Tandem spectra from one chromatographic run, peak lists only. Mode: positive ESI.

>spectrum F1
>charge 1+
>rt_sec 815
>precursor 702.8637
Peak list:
90.977: 68.9
158.964: 61.3
226.952: 100.0
227.955: 3.3
362.926: 5.7
//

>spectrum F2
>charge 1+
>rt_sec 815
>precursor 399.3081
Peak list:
53.995: 1.7
64.978: 5.5
74.097: 10.9
90.977: 3.0
128.953: 2.2
142.939: 2.6
213.760: 2.3
215.091: 2.7
303.316: 4.5
303.351: 2.4
311.294: 2.6
359.934: 1.8
399.311: 100.0
//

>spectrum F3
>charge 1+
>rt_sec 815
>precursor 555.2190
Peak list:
62.982: 3.6
64.978: 4.3
74.097: 12.2
80.948: 7.9
89.060: 9.4
90.977: 15.9
129.988: 3.8
133.086: 3.5
142.939: 13.3
148.982: 4.4
158.965: 9.1
216.923: 7.0
226.951: 5.8
367.281: 3.6
473.344: 20.9
474.350: 9.5
487.232: 100.0
488.236: 20.8
489.230: 5.1
//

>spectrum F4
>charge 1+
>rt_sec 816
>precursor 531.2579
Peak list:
59.027: 3.9
59.031: 1.0
59.042: 0.7
64.978: 0.9
74.097: 1.8
90.977: 8.3
107.008: 0.8
132.821: 0.7
142.939: 12.7
151.034: 1.3
158.964: 4.0
190.970: 1.4
195.061: 1.0
226.951: 1.7
239.087: 1.5
265.102: 0.7
303.326: 0.6
319.221: 0.9
363.248: 0.8
407.275: 0.8
411.308: 12.9
412.311: 3.1
427.302: 2.0
443.205: 0.5
451.301: 4.1
452.305: 1.0
497.254: 0.5
531.258: 100.0
//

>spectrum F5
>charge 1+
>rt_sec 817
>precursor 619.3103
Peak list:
68.921: 0.9
142.939: 5.0
151.034: 1.3
154.819: 0.9
195.060: 1.5
237.071: 0.7
239.087: 3.3
243.121: 0.7
265.102: 1.8
283.113: 0.7
287.146: 0.7
309.127: 0.8
455.335: 0.7
499.361: 20.8
500.364: 5.1
501.366: 0.7
515.356: 0.8
539.354: 2.3
540.357: 0.6
619.310: 100.0
//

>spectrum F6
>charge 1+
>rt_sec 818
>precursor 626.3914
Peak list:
64.978: 3.3
74.097: 9.5
80.948: 4.6
90.977: 12.8
158.964: 7.2
216.924: 5.1
226.952: 9.7
473.345: 100.0
474.349: 24.0
//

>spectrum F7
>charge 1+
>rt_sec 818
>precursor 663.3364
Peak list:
90.977: 0.6
95.086: 0.7
123.081: 1.0
142.939: 3.1
151.034: 0.9
151.075: 1.3
165.825: 0.8
195.061: 1.1
239.087: 2.2
243.120: 0.6
265.102: 1.0
283.114: 0.8
287.146: 0.7
309.128: 0.9
363.249: 0.8
499.360: 0.8
543.387: 20.5
544.390: 5.5
545.393: 0.8
583.382: 0.9
663.336: 100.0
//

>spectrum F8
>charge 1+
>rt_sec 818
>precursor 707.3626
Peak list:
74.097: 1.1
90.977: 0.9
142.939: 2.5
151.035: 0.8
176.832: 0.9
195.061: 1.3
239.087: 2.0
265.103: 0.9
283.114: 1.0
287.147: 1.0
543.387: 1.4
587.413: 25.6
588.416: 6.6
589.420: 1.1
707.362: 100.0
//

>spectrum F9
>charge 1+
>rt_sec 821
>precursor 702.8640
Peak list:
90.977: 67.3
158.964: 59.4
226.952: 100.0
362.926: 5.9
//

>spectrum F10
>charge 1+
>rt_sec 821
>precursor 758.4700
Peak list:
74.097: 5.5
90.977: 10.7
158.964: 7.3
216.923: 3.8
226.952: 7.8
303.336: 3.7
487.230: 3.6
605.424: 100.0
606.427: 30.1
607.434: 6.1
//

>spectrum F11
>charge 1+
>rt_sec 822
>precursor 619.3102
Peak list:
64.978: 1.2
65.059: 0.6
68.922: 1.4
74.097: 2.9
90.977: 1.1
95.972: 0.6
107.061: 0.6
142.939: 5.5
151.035: 1.1
154.822: 0.9
158.965: 0.9
193.099: 0.7
195.059: 1.5
207.011: 0.7
221.078: 0.9
239.086: 2.9
265.102: 1.6
287.148: 0.7
303.335: 3.5
407.276: 0.8
455.333: 0.8
499.361: 19.7
500.362: 5.5
501.372: 0.9
539.351: 2.8
619.307: 100.0
//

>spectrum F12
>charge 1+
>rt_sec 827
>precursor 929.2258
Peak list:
73.047: 3.2
90.977: 1.2
91.058: 4.3
93.055: 0.6
114.074: 0.6
158.964: 0.9
167.056: 1.2
225.043: 0.9
226.951: 1.4
232.294: 1.1
232.796: 0.5
285.011: 1.3
286.011: 0.9
287.008: 1.2
299.063: 1.2
300.064: 0.9
301.061: 0.8
355.071: 1.2
356.072: 1.0
357.067: 1.0
358.070: 0.6
359.030: 1.1
360.031: 1.2
361.028: 1.1
914.206: 0.6
929.225: 100.0
//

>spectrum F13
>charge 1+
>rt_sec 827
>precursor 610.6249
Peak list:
57.071: 3.2
64.978: 3.6
74.097: 30.1
90.977: 3.4
135.003: 18.7
270.978: 5.5
281.295: 25.4
282.279: 100.0
283.282: 17.4
299.305: 24.3
300.307: 4.3
537.535: 6.8
//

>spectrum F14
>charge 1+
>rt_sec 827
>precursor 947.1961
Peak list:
74.097: 5.9
90.977: 62.5
129.988: 58.6
132.987: 4.4
158.964: 57.1
197.975: 18.8
226.952: 100.0
265.963: 78.9
266.965: 5.3
294.940: 4.2
303.313: 5.3
303.346: 5.4
333.950: 4.1
362.927: 16.7
401.935: 15.7
430.913: 7.1
469.920: 5.1
490.078: 3.4
//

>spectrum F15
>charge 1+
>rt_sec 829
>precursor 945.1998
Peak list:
74.097: 4.4
90.977: 59.6
129.988: 55.0
158.964: 52.4
159.997: 3.9
197.976: 19.9
198.957: 3.5
226.951: 100.0
257.022: 3.6
265.931: 5.0
265.962: 88.2
294.940: 4.7
303.307: 3.8
303.340: 5.7
333.947: 4.6
362.927: 17.0
373.945: 3.1
401.940: 20.8
430.912: 9.3
437.380: 3.3
468.203: 3.0
469.922: 7.4
539.639: 3.8
540.183: 3.3
893.065: 3.3
//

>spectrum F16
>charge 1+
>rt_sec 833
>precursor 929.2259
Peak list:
74.097: 11.8
90.977: 30.8
91.058: 6.5
135.003: 9.9
158.964: 26.3
177.224: 4.4
226.952: 47.0
303.315: 9.1
385.178: 7.8
929.226: 100.0
//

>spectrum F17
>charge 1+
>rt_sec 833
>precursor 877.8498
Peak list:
62.982: 6.9
64.978: 4.0
74.097: 28.4
90.977: 57.5
129.988: 70.2
158.964: 59.4
159.998: 5.1
197.975: 18.4
198.957: 3.9
226.926: 3.9
226.952: 95.9
265.963: 100.0
266.965: 5.1
294.939: 6.2
303.335: 12.6
333.950: 4.4
362.926: 9.0
401.937: 12.3
430.912: 3.3
//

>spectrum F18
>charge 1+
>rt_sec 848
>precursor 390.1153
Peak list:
56.956: 3.1
267.001: 7.3
283.030: 100.0
284.030: 26.8
285.016: 3.6
285.048: 55.3
286.046: 16.4
287.044: 5.6
301.040: 6.5
386.810: 3.1
//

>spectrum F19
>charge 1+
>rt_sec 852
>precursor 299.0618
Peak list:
73.047: 22.9
91.058: 22.2
226.041: 5.7
266.998: 14.4
268.978: 6.6
281.051: 5.6
283.028: 50.0
284.031: 33.7
285.029: 8.8
297.046: 19.8
299.063: 100.0
//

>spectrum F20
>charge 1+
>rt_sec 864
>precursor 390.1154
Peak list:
50.010: 3.6
69.064: 3.3
98.861: 3.5
236.828: 3.3
256.250: 3.4
267.000: 4.6
267.035: 4.1
283.030: 100.0
284.031: 27.3
285.047: 67.1
286.046: 13.9
287.044: 5.0
301.041: 9.3
//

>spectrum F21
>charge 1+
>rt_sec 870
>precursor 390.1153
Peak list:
60.075: 3.9
78.028: 3.4
85.973: 4.0
174.127: 4.4
201.764: 3.9
269.014: 6.1
282.995: 3.1
283.030: 100.0
284.031: 25.1
285.048: 47.7
286.046: 13.2
301.040: 6.2
//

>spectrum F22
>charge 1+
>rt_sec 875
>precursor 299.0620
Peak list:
73.047: 18.6
83.086: 4.5
91.058: 18.3
105.955: 4.4
146.895: 4.7
225.042: 9.1
226.044: 5.0
239.845: 4.7
266.999: 18.1
267.999: 9.1
283.030: 37.3
284.031: 24.4
285.027: 14.9
297.047: 14.4
299.062: 100.0
//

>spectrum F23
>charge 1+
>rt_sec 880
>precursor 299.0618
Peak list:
73.047: 12.8
91.058: 12.6
223.835: 3.8
225.043: 7.7
266.998: 13.9
267.998: 11.0
268.979: 10.6
281.052: 6.9
283.030: 39.8
284.031: 23.4
285.030: 7.9
297.046: 11.6
299.063: 100.0
//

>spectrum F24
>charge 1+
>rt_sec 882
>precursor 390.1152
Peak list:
91.058: 3.2
267.001: 6.9
267.035: 3.5
269.017: 4.9
283.031: 100.0
284.031: 24.3
285.048: 60.2
286.047: 14.0
287.043: 3.6
301.042: 8.5
//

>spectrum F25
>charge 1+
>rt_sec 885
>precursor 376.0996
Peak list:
73.048: 5.8
80.979: 4.4
108.931: 4.7
218.958: 17.7
269.015: 100.0
270.015: 29.0
271.033: 27.5
272.029: 5.8
273.030: 5.2
285.010: 39.3
286.011: 6.7
300.001: 4.9
//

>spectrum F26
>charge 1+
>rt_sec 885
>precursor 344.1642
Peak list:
73.048: 35.5
75.027: 5.3
87.108: 4.1
91.058: 41.0
93.037: 4.6
221.085: 11.6
239.095: 100.0
240.096: 22.7
241.095: 6.4
266.998: 14.1
268.001: 6.5
283.031: 14.4
284.031: 5.7
285.009: 39.6
286.009: 10.7
287.009: 6.5
301.044: 7.4
//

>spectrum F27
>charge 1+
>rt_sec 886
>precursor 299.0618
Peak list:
73.047: 21.5
81.070: 5.4
91.058: 16.8
93.981: 4.7
113.130: 4.4
114.961: 5.7
132.880: 5.2
198.953: 4.7
206.084: 4.7
225.042: 10.8
266.997: 19.4
267.999: 15.5
268.977: 38.9
269.977: 9.9
281.050: 7.3
283.030: 49.7
284.031: 32.1
285.010: 16.6
285.033: 8.3
286.012: 6.1
297.047: 16.7
299.063: 100.0
//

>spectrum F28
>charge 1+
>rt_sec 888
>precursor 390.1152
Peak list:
266.999: 5.2
267.033: 3.1
269.015: 4.8
283.030: 100.0
284.031: 27.2
285.048: 62.8
286.047: 13.9
287.044: 5.3
301.042: 7.3
//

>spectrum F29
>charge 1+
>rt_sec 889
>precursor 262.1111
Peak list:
73.047: 50.7
91.058: 59.3
116.054: 3.2
219.795: 7.6
221.085: 9.8
239.095: 100.0
240.096: 20.1
241.092: 5.9
//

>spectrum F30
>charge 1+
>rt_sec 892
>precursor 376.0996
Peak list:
160.933: 4.2
190.034: 4.5
244.771: 5.1
252.985: 5.0
267.001: 6.5
269.015: 100.0
270.015: 20.5
271.032: 27.4
272.029: 6.4
283.030: 5.5
285.010: 41.1
286.010: 7.0
//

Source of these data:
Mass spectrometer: Q Exactive HF
Preparation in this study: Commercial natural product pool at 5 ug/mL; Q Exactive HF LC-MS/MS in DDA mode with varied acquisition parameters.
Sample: method: DDA, isolation window setting 4; dose: 5 ug/mL; material: commercial natural products pool
Project: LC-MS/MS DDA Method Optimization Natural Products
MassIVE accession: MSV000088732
